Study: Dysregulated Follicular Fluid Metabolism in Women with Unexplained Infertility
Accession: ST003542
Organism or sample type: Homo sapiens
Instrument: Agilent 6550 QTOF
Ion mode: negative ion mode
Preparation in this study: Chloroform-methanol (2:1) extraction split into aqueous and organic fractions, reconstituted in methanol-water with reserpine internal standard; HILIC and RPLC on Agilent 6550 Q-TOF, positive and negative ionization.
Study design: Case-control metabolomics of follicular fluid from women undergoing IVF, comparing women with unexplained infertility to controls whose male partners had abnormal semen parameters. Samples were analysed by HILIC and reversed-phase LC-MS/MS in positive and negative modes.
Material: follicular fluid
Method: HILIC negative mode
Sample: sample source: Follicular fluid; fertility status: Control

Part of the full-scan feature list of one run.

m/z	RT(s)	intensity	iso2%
617.291	1003	6.5e2	-
401.073	1003	5.9e2	-
383.172	1003	4.8e2	-
443.293	1007	1.1e3	-
395.094	1007	1.1e3	-
517.299	1007	1.0e3	-
479.272	1007	9.1e2	-
297.238	1007	9.1e2	-
437.069	1007	8.5e2	-
221.149	1007	8.3e2	-
481.221	1007	7.8e2	-
436.064	1008	1.7e3	-
473.061	1008	1.6e3	-
450.061	1008	1.5e3	-
521.317	1008	1.5e3	-
561.344	1008	1.5e3	-
471.324	1008	1.5e3	-
493.286	1008	1.2e3	-
524.059	1008	1.1e3	-
507.301	1008	1.1e3	-
685.399	1008	1.0e3	-
445.062	1008	8.4e2	-
501.170	1008	6.9e2	-
387.093	1008	6.3e2	-
741.028	1008	5.7e2	-
195.042	1009	1.7e3	-
527.386	1009	1.4e3	-
153.015	1009	1.0e3	-
549.315	1009	6.4e2	-
873.030	1012	1.3e3	-
193.048	1012	1.3e3	-
451.570	1012	1.1e3	-
635.043	1012	1.1e3	-
803.022	1012	1.0e3	-
443.078	1012	9.5e2	-
725.015	1012	8.6e2	-
687.004	1012	7.5e2	-
433.165	1012	7.0e2	-
621.010	1012	6.9e2	-
961.043	1015	1.6e3	-
